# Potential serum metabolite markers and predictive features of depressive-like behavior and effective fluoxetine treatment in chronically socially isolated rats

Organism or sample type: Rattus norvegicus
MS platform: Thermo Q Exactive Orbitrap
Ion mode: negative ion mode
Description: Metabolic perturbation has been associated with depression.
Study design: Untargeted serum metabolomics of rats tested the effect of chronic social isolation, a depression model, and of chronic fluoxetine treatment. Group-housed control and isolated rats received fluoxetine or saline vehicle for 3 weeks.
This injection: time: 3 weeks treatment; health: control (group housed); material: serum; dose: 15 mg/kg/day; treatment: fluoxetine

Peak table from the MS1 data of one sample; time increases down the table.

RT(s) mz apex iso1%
860 101.025 3.0e5 -
860 86.000 1.9e5 -
860 235.926 1.5e5 -
860 192.929 9.4e4 -
860 352.853 4.2e4 -
860 469.781 4.0e4 -
860 248.961 3.7e4 -
860 172.959 3.7e4 -
860 194.925 3.5e4 -
860 187.943 2.6e4 -
860 232.932 2.2e4 -
860 138.861 1.9e4 -
860 362.875 1.9e4 -
860 148.920 1.7e4 -
860 233.931 1.5e4 -
860 152.003 1.4e4 -
860 170.945 1.4e4 -
860 180.880 1.0e4 -
860 160.023 9.0e3 -
860 171.987 8.3e3 -
863 116.908 1.6e5 -
863 73.971 8.3e4 -
863 89.003 6.0e4 -
863 187.009 1.2e4 -
863 110.001 1.1e4 -
863 326.903 1.0e4 -
866 227.115 4.2e5 10
866 262.989 3.0e4 -
866 249.097 2.6e4 -
866 294.113 2.3e4 -
870 711.220 2.8e4 -
870 243.171 2.2e4 -
873 217.030 2.1e4 -
873 208.935 1.3e4 -
873 235.954 9.1e3 -
876 89.048 6.2e4 -
876 146.984 6.0e4 -
876 292.987 2.5e4 -
876 316.948 2.4e4 -
876 92.929 2.4e4 -
876 148.981 2.1e4 -
876 112.017 1.7e4 -
876 360.974 1.6e4 -
876 269.025 1.1e4 -
876 324.924 1.0e4 -
876 130.959 8.9e3 -
876 337.013 8.5e3 -
876 238.932 8.4e3 -
880 135.031 2.5e5 -
880 224.078 1.6e5 -
880 214.049 8.6e4 -
880 268.104 7.8e4 -
880 221.974 3.7e4 21
880 216.046 2.9e4 -
880 94.926 1.8e4 -
880 715.338 1.8e4 -
880 89.042 1.5e4 -
880 164.892 1.1e4 -
880 581.282 1.0e4 -
880 218.983 8.3e3 -
883 199.979 1.5e4 -
886 71.014 1.0e5 -
886 73.971 8.2e4 -
886 197.105 4.3e4 -
886 362.941 8.3e3 -
890 89.022 2.6e5 -
890 258.146 3.7e4 -
890 253.119 1.6e4 -
890 294.953 1.3e4 -
890 175.969 1.1e4 -
893 201.136 4.1e5 9
896 126.937 4.4e5 -
896 89.035 3.9e4 -
896 169.906 2.0e4 -
896 269.123 1.9e4 -
896 94.005 1.5e4 -
896 118.017 1.2e4 -
900 116.908 1.8e5 -
900 118.905 1.8e5 -
900 114.934 1.1e5 -
900 162.895 2.7e4 -
900 197.023 1.3e4 -
900 101.982 1.1e4 -
900 94.982 9.7e3 -
903 160.843 3.0e5 -
903 162.840 2.9e5 -
903 164.837 9.6e4 -
903 187.862 4.7e4 -
903 189.859 3.4e4 -
903 170.834 2.2e4 -
903 202.907 1.9e4 -
903 113.938 1.8e4 -
903 180.913 1.7e4 -
903 180.925 1.6e4 -
903 272.959 1.5e4 -
903 141.869 1.5e4 -
903 126.906 1.4e4 -
903 183.849 1.4e4 -
903 168.837 1.2e4 -
903 172.831 1.2e4 -
903 260.125 1.2e4 -
903 208.935 9.7e3 -
903 208.962 9.2e3 -
903 130.959 8.9e3 -
906 146.967 3.9e5 -
906 75.009 3.8e5 -
906 86.000 1.8e5 -
906 195.089 7.6e4 -
906 119.948 7.3e4 -
906 215.033 7.0e4 -
906 203.006 5.5e4 -
906 171.948 5.0e4 -
906 226.966 4.0e4 -
906 197.964 3.3e4 -
906 270.992 2.9e4 -
906 211.914 2.6e4 -
906 121.945 2.6e4 -
906 102.990 2.4e4 -
906 131.986 2.0e4 -
906 379.996 1.4e4 -
906 712.162 1.4e4 -
906 315.018 1.3e4 -
906 338.979 1.1e4 -
906 161.877 9.4e3 -
906 205.003 9.3e3 -
906 139.016 8.9e3 -
910 274.141 9.9e4 -
910 89.048 5.8e4 -
910 157.000 4.3e4 -
910 89.034 2.8e4 -
910 148.951 2.4e4 -
910 135.946 1.6e4 -
910 224.078 1.5e4 -
910 270.011 1.5e4 -
910 129.006 1.5e4 -
910 112.991 1.4e4 -
910 150.948 1.1e4 -
910 178.844 9.3e3 -
910 228.964 8.2e3 -
916 217.120 8.8e4 -
916 223.109 4.1e4 -
916 315.167 3.9e4 -
916 286.104 2.7e4 -
919 126.937 4.3e5 -
919 239.017 3.2e5 -
919 101.025 2.8e5 -
919 247.031 2.7e5 -
919 243.024 1.9e5 -
919 116.908 1.8e5 -
919 130.985 1.7e5 -
919 159.980 1.5e5 14
919 221.061 9.9e4 -
919 214.132 8.3e4 -
919 83.025 7.8e4 -
919 260.998 3.8e4 -
919 194.140 3.7e4 -
919 241.013 3.2e4 -
919 269.013 3.1e4 -
919 129.021 3.0e4 -
919 172.995 2.7e4 19
919 132.982 2.4e4 -
919 265.005 2.1e4 -
919 249.027 1.7e4 -
919 267.072 1.2e4 -
919 304.909 9.1e3 -
923 129.057 2.7e5 -
923 283.105 1.5e5 12
923 254.112 4.3e4 -
923 213.911 1.8e4 -
923 171.067 8.4e3 -
926 174.003 3.0e5 -
926 91.029 2.1e5 -
926 187.121 1.2e5 -
926 89.003 4.9e4 -
926 131.084 2.4e4 -
926 146.962 1.5e4 -
926 122.074 1.3e4 -
926 270.091 8.9e3 -
926 204.006 8.5e3 -
929 71.014 8.8e4 -
929 257.126 6.6e4 -
929 242.115 2.3e4 -
929 166.063 1.4e4 -
929 234.955 9.1e3 -
929 406.967 8.5e3 -
933 101.025 2.7e5 -
933 116.908 1.7e5 -
933 89.048 3.9e4 -
933 286.189 3.8e4 -
933 213.100 3.8e4 -
933 284.162 2.3e4 -
933 89.041 1.0e4 -
933 342.957 8.8e3 -
933 383.006 8.3e3 -
936 89.003 5.9e4 -
936 112.991 1.5e4 -
936 77.016 1.4e4 -
939 244.130 5.8e4 -
939 89.043 1.2e4 -
939 177.013 1.2e4 -
